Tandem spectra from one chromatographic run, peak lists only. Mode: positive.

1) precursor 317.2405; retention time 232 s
up to 5% at m/z 116.0283; 120.1284; 123.1435; 133.1398; 145.0620; 177.1618; 180.8817; 184.2138; 185.9722; 189.0318; 201.2039; 211.1742; 217.2642; 224.0920; 226.1336; 253.0583; 255.1294; 255.8691; 267.1866; 273.0934; 274.9583; 296.0449; 307.7057.
5 to 20% at m/z 215.0898; 219.1870; 227.1918; 235.0414; 243.1257; 244.1073; 245.0369; 257.1432; 259.1216; 264.0136; 289.3535; 300.1102.
over 50% at m/z 299.0936.

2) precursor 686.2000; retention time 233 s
up to 5% at m/z 221.0822; 223.1369; 342.0959; 447.1259; 447.9706; 550.8330; 564.1805; 600.9137; 601.8153; 642.3415; 674.0324; 674.7028.
5 to 20% at m/z 341.0665; 343.0843; 355.0622; 356.1055; 357.0652; 549.6969; 668.2262; 669.3795; 677.3696.
20 to 50% at m/z 429.1204; 430.0894.
over 50% at m/z 431.0591.

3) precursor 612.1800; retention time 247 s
up to 5% at m/z 240.0946; 272.0300; 282.0493; 311.0211; 343.6734; 346.9744; 400.9854; 416.0324; 418.9957; 448.1833; 529.4106; 540.6661; 543.3188.
5 to 20% at m/z 91.0573; 149.0443; 167.0552; 222.0842; 223.0801; 239.0951; 241.0907; 281.0505; 283.0483; 286.0104; 300.0629; 301.0578; 402.9821; 417.0308; 420.9961.
20 to 50% at m/z 221.0840; 285.0085; 287.0052; 299.0604; 356.0694.
over 50% at m/z 355.0691; 357.0664.

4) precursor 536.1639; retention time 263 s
up to 5% at m/z 91.0573; 283.0298; 326.9646; 520.9151.
5 to 20% at m/z 167.0550; 221.0837; 223.0629; 225.0422; 239.0942; 341.0171; 359.0276; 415.0351.
20 to 50% at m/z 344.9755.
over 50% at m/z 149.0445; 281.0504; 299.0609.

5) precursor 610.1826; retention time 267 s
up to 5% at m/z 91.0572; 167.0550; 225.0427; 268.9777.
5 to 20% at m/z 149.0446; 239.0944; 281.0506; 299.0612; 344.9752; 400.9838; 415.0356; 418.9946.
20 to 50% at m/z 221.0839; 285.0090.
over 50% at m/z 355.0693.

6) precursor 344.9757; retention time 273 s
up to 5% at m/z 285.1894; 299.2771; 309.2363; 315.1018.
5 to 20% at m/z 326.1913; 328.9712.
over 50% at m/z 327.1427; 328.1783.

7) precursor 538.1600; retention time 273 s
up to 5% at m/z 168.0542; 180.8935; 184.0722; 227.0395; 328.9638; 342.0192; 461.9447; 478.9621.
5 to 20% at m/z 91.0574; 150.0433; 169.0514; 221.0830; 223.0638; 225.0435; 239.0932; 343.0142; 345.9756; 359.0251; 360.0264; 361.0247; 416.0330; 460.9496; 522.9146.
20 to 50% at m/z 151.0410; 167.0547; 282.0507; 300.0612; 344.9738; 346.9727; 417.0331; 521.9158.
over 50% at m/z 149.0444; 281.0502; 283.0471; 299.0606; 301.0578.

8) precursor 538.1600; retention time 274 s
up to 5% at m/z 282.0433; 504.1337; 519.5562.
5 to 20% at m/z 280.9931; 283.0006; 520.3970.
20 to 50% at m/z 505.0818.
over 50% at m/z 521.1299.

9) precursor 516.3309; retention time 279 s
up to 5% at m/z 180.9717; 241.1886; 259.1535; 327.2665; 353.2327; 355.1855; 387.2084; 412.2470; 415.1818; 429.2356; 441.3174; 444.5225; 453.4227; 458.0754; 460.3285; 470.3920; 471.3459; 473.2763; 487.2507; 494.2851.
5 to 20% at m/z 437.4291; 451.6894; 452.4495; 454.2425; 457.2706; 472.1854; 474.1536; 480.3823; 481.3315; 504.4631; 507.1173.
20 to 50% at m/z 379.8254; 430.9020; 507.9049.
over 50% at m/z 498.2292; 499.2708.

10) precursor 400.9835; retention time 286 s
up to 5% at m/z 133.1537; 175.0262; 199.1605; 263.2675; 269.0983; 322.7714; 324.7397; 329.2665; 338.1115; 339.1092; 345.2230; 356.3003; 357.1428; 359.0776; 373.1635; 377.9763; 378.7716.
5 to 20% at m/z 201.1018; 233.1498; 251.3061; 283.2199; 297.1237; 299.1038; 300.1545; 302.8769; 326.8339; 341.1180; 354.1550; 355.2429; 365.2190; 382.2849.
20 to 50% at m/z 301.1330; 371.1678; 385.9543.
over 50% at m/z 383.1906; 384.2253.

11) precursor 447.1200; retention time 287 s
5 to 20% at m/z 91.0571; 92.8947; 119.0854; 133.0849; 151.0404; 157.9267; 158.1934; 166.0320; 167.0543; 174.9367; 227.0398; 283.3291; 326.9874; 342.0150; 359.0267; 360.0251.
20 to 50% at m/z 135.0798; 149.0445; 164.9198; 343.0144.
over 50% at m/z 306.8513; 361.0244.

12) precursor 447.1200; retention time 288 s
up to 5% at m/z 306.8267; 342.9938; 411.3009; 417.2628; 428.3289; 438.1187; 438.8510.
5 to 20% at m/z 174.8969; 429.1970; 430.1957.
over 50% at m/z 431.0940.

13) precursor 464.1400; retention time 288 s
5 to 20% at m/z 92.0209; 97.0606; 146.8628; 184.1600; 292.3558; 304.1017; 306.8513; 370.2246; 406.9254; 446.0027; 450.4485; 451.8873; 451.9047.
20 to 50% at m/z 164.9200; 180.8936; 404.9400.
over 50% at m/z 322.8253.

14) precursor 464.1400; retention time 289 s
up to 5% at m/z 267.2437; 296.2366; 350.0245; 365.8464; 372.2438; 404.0771; 405.1415; 428.2755; 434.2844; 436.3301; 453.6979; 458.3259; 459.1050.
5 to 20% at m/z 420.3660; 453.0471; 455.4750; 456.2857.
20 to 50% at m/z 429.2596.
over 50% at m/z 446.1452; 447.2374.

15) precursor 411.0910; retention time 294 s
up to 5% at m/z 133.1188; 141.0524; 157.0343; 173.0825; 196.1164; 216.0271; 274.8673; 277.0698; 278.2633; 295.2584; 297.0820; 317.1687; 333.0996; 336.1150; 337.3998; 339.2056; 346.2094; 355.1968; 357.7805; 368.0358; 389.1061; 389.7657; 396.8125.
5 to 20% at m/z 267.2566; 312.9950; 351.1088; 365.3309; 367.0213; 375.3214; 383.2866; 392.3096; 401.7665; 402.7038.
20 to 50% at m/z 369.1561; 394.2048.
over 50% at m/z 393.1537.

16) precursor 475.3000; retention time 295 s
up to 5% at m/z 415.2335; 439.0962; 445.2245.
5 to 20% at m/z 363.1599; 416.1781; 419.8911; 457.3254; 458.3436; 466.1407.
over 50% at m/z 419.2199.

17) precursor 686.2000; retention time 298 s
up to 5% at m/z 207.0571; 223.0881; 361.0178; 431.6941; 432.7707; 445.1658; 642.4881; 651.5623; 653.3881; 674.2720.
5 to 20% at m/z 341.0668; 341.9638; 343.0405; 355.1763; 356.0858; 357.0525; 447.1081; 668.2708; 669.2054.
20 to 50% at m/z 429.0755; 430.0463.
over 50% at m/z 431.0347.

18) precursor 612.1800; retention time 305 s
5 to 20% at m/z 118.1291; 151.0413; 164.9194; 167.0550; 169.0522; 222.0836; 240.0952; 241.0910; 268.9773; 282.0506; 283.0468; 300.0618; 306.8504; 344.9757; 345.9751; 346.9728; 400.9759; 417.0331; 418.9905; 517.1182.
20 to 50% at m/z 91.0573; 149.0444; 223.0805; 239.0943; 281.0506; 299.0610; 301.0579; 356.0686; 402.9790; 420.9900.
over 50% at m/z 221.0833; 285.0085; 286.0087; 287.0060; 355.0685; 357.0663.

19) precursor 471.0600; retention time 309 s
up to 5% at m/z 334.7818; 358.1226; 428.7859; 430.7590; 441.2626; 462.9760.
5 to 20% at m/z 336.9912; 377.1404; 410.8281; 453.0288; 454.0824; 462.0061.
20 to 50% at m/z 447.8940.
over 50% at m/z 357.0188; 429.9224.

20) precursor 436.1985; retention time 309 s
up to 5% at m/z 98.9839; 119.0854; 152.9466; 154.8920; 169.9054; 224.8957; 242.9059; 265.8885; 265.9248; 377.8331; 377.8893.
5 to 20% at m/z 170.9570; 172.9026; 188.9675; 225.0614; 226.0630; 248.8788; 263.8915; 281.9020; 283.8990; 302.9103; 318.8807; 336.8927; 359.9088; 360.8755; 396.8962.
20 to 50% at m/z 207.0509; 208.0524; 301.0373; 302.0388; 378.8858.
over 50% at m/z 266.8891; 284.8995.

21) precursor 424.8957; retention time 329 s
up to 5% at m/z 310.1520; 382.9651; 388.0609; 389.1917; 395.2585; 416.3473.
5 to 20% at m/z 311.0140; 330.8832; 383.9766; 406.0775; 408.0654.
20 to 50% at m/z 407.0997.
over 50% at m/z 158.9406.

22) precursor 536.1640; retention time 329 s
up to 5% at m/z 114.9621; 225.0424; 326.9651; 376.8862; 489.8430.
5 to 20% at m/z 167.0549; 221.0838; 223.0628; 239.0938; 324.8860; 341.0165; 359.0276; 395.8567; 418.8722.
20 to 50% at m/z 149.0445; 344.9754; 415.0353.
over 50% at m/z 281.0504; 299.0609.

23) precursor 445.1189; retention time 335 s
up to 5% at m/z 91.0573; 133.0856; 135.0805; 149.0591; 223.0638; 232.9391; 269.9619; 286.8552; 302.8756; 307.8783; 324.9844; 342.9954; 344.9368; 363.9374; 416.8625; 421.8719.
5 to 20% at m/z 133.0640; 167.0551; 225.0429; 233.9402; 250.9492; 251.9506; 274.8815; 292.8900; 322.8790; 325.8887; 327.8838; 327.9253; 345.9377; 380.8441.
20 to 50% at m/z 149.0445; 304.8680; 341.0169.
over 50% at m/z 158.9636; 359.0274; 398.8551.

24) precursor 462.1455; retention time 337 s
5 to 20% at m/z 159.1433; 177.0032; 178.0434; 205.9573; 215.9629; 229.9566; 232.9002; 248.9170; 256.2743; 344.8871; 367.9174; 368.8654; 380.9205; 386.9305; 392.4356; 401.9777; 404.8862; 420.9683; 422.9536; 426.9991; 433.0317; 460.1982.
20 to 50% at m/z 115.9638; 197.9521; 250.9104; 274.8801; 286.9323; 292.8904; 309.9484; 386.8752.
over 50% at m/z 268.9216; 291.9380; 362.9077; 402.9615; 404.9420; 444.0261.

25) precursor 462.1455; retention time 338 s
up to 5% at m/z 402.0049; 418.2535; 438.9006; 439.9964; 446.1429; 452.9597; 453.7814.
5 to 20% at m/z 348.0212; 368.8653; 385.9626; 402.9761; 419.8416; 427.1485; 432.2514.
20 to 50% at m/z 367.8792; 420.8632; 444.0225.
over 50% at m/z 445.0214.

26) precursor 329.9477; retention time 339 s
up to 5% at m/z 163.0482; 215.1487; 225.1989; 229.2792; 252.0482; 253.1621; 255.1227; 269.1575; 283.1899; 284.0970; 286.1987; 288.1251; 295.1008; 299.1480; 307.0121; 313.9195; 320.1959; 320.9441.
5 to 20% at m/z 254.0391; 313.0095.
20 to 50% at m/z 288.9268; 311.2823.
over 50% at m/z 312.0641.

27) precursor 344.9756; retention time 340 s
up to 5% at m/z 173.0010; 227.8623; 245.1022; 245.8696; 270.2789; 274.1232; 285.0128; 313.2197.
5 to 20% at m/z 133.0645; 137.0957; 161.9849; 170.9575; 173.0806; 185.1285; 192.9084; 232.0132; 248.9017; 268.9766; 269.9757; 275.1181; 286.0072; 304.9050; 309.0628; 321.8990; 344.9718.
20 to 50% at m/z 155.1064; 156.8876; 171.9926; 288.2887; 326.0714.
over 50% at m/z 109.1009; 174.8981; 231.0055; 268.8843; 286.8948; 327.0724.

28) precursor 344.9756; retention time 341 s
up to 5% at m/z 116.1322; 173.0893; 231.0017; 273.0878; 283.2172; 285.2197; 287.1540; 295.0535; 299.1891; 301.0654; 303.9600; 309.1918; 313.2126; 317.1485.
5 to 20% at m/z 250.9580; 288.2894; 328.9642.
20 to 50% at m/z 326.1087; 328.1568.
over 50% at m/z 327.1000.

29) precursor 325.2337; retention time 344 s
up to 5% at m/z 167.1036; 230.9061; 248.9164; 266.9272.
5 to 20% at m/z 136.9196; 233.1503; 279.1924.
20 to 50% at m/z 151.0724; 209.1142.
over 50% at m/z 165.0880; 211.1297; 255.1558; 325.2340.

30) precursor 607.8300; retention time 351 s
up to 5% at m/z 493.0788; 513.8668; 514.8491; 547.3215; 566.9796; 571.4964; 572.3104; 573.2673; 577.5013; 589.3409; 598.5055.
5 to 20% at m/z 493.9862.
20 to 50% at m/z 591.3408.
over 50% at m/z 590.7228.

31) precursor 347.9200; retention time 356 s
5 to 20% at m/z 109.0471; 111.9751; 139.0735; 174.1795; 197.9788; 201.1590; 234.7532; 241.8536; 258.0317; 266.8796; 288.8350; 289.8941; 310.2089; 314.7791; 324.8655.
20 to 50% at m/z 230.8576; 248.8673; 270.9580; 294.9942; 342.8532.
over 50% at m/z 108.0443; 312.0192; 330.0277.

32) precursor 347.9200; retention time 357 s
up to 5% at m/z 201.1988; 205.1110; 234.0072; 254.0416; 287.2526; 288.1038; 290.1757; 301.3261; 304.1404; 305.1818; 305.9484; 311.1767; 313.1583; 318.2325; 319.9871; 339.7035.
5 to 20% at m/z 306.9745; 329.2943; 331.0623; 339.0145.
over 50% at m/z 330.0656.

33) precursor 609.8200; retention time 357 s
up to 5% at m/z 232.9395; 266.9974; 326.9619; 339.0357; 359.0297; 373.0806; 415.0363.
5 to 20% at m/z 91.0573; 167.0549; 225.0421; 268.9784; 344.9752; 400.9828; 418.9944.
20 to 50% at m/z 149.0445; 221.0837; 239.0941; 281.0503; 299.0608.
over 50% at m/z 285.0088; 355.0690.

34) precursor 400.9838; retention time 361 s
up to 5% at m/z 199.1012; 255.1850; 269.1316; 273.2121; 307.7238; 325.9711; 328.0906; 331.2006; 337.1529; 343.1676; 355.1848; 369.3052; 373.2000; 385.0877.
5 to 20% at m/z 201.1162; 283.2700; 287.0650; 299.2383; 300.2004; 301.1785; 306.8324; 311.2947; 327.2731; 341.2133; 357.1508; 358.9553; 360.0033; 360.8843; 365.2429; 366.2296; 378.9182; 382.2670.
20 to 50% at m/z 371.1910; 384.1561; 385.9764.
over 50% at m/z 383.1819.

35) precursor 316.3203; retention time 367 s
up to 5% at m/z 102.1312; 147.1319; 171.1065; 181.0770; 200.1766; 216.0796; 242.1687; 244.0755; 254.2593; 257.1328; 259.1749; 267.0422; 271.2173; 273.9337; 280.2672; 288.1142; 295.7875; 306.6840.
5 to 20% at m/z 106.0769; 201.9610; 211.1872; 255.0739; 270.1659; 275.0101; 281.1342.
20 to 50% at m/z 299.0991.
over 50% at m/z 298.1599.

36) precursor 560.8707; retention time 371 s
up to 5% at m/z 133.1491; 337.0240; 405.1129; 427.2530; 429.2584; 449.1651; 458.2893; 459.2643; 489.2290; 499.3200; 501.2778; 502.1245; 503.5550; 509.0276; 514.3909; 516.6518; 523.2789; 530.3362; 532.3083; 545.7833.
5 to 20% at m/z 295.0734; 425.0028; 500.3962; 515.6284; 517.3707; 519.9292; 525.2166; 531.2987; 552.0278; 552.9762.
20 to 50% at m/z 447.1386; 466.8542; 542.4055; 544.2778.
over 50% at m/z 158.9260; 543.3415.

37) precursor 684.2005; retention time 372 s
up to 5% at m/z 110.0031; 223.0635; 263.1854; 385.7790; 456.8832; 534.4902; 547.7526; 635.0188; 669.3758.
5 to 20% at m/z 167.0548; 239.0945; 281.0500; 299.0599; 360.9138; 400.9836; 418.9969; 420.8587; 438.8731; 532.8629.
20 to 50% at m/z 149.0444; 221.0840; 225.0424; 285.0088; 341.0173; 355.0686; 429.0868.
over 50% at m/z 359.0278.

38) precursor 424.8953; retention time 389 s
up to 5% at m/z 219.2659; 235.2094; 269.1130; 291.2623; 299.1328; 310.2117; 365.0766; 368.2492; 369.1448; 379.1712; 380.2734; 381.1587; 397.2090.
5 to 20% at m/z 311.0823; 330.9491; 350.1100; 351.0672; 383.9597; 388.2307; 389.2368; 395.3110; 408.1744; 415.8749.
over 50% at m/z 158.9060; 406.1595; 407.1565.

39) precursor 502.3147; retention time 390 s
up to 5% at m/z 281.0381; 385.2760; 402.6691; 408.9779; 426.7188; 442.9292; 445.4925; 456.2797; 458.1805; 473.2272; 475.2289; 483.2493; 494.3661.
5 to 20% at m/z 388.0863; 389.1611; 407.2173; 407.9809; 425.9809; 441.1487; 442.0592; 459.4001; 460.1077; 467.0466; 472.2554; 474.2297; 478.9374; 479.9401; 485.9800; 492.6631.
20 to 50% at m/z 361.2539; 415.1802; 493.6544.
over 50% at m/z 460.8883; 461.8646; 484.3795; 485.2813.

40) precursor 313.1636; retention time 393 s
up to 5% at m/z 196.0242; 205.0166; 225.1303; 239.1129; 253.1465; 257.2018; 281.2018; 285.2066.
5 to 20% at m/z 237.1240; 255.1320; 267.1676; 271.0732; 296.1183.
over 50% at m/z 195.0948; 295.0786.

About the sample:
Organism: Homo sapiens
Acquired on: LTQ Orbitrap Velos
Preparation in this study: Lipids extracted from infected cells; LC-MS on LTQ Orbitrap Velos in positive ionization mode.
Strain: 2B4
Dose: MOI 5
Method: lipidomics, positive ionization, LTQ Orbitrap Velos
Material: cells
Time: 60 h post-infection
Treatment: mock infection
Project: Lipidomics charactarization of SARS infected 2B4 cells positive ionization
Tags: proteomics
MassIVE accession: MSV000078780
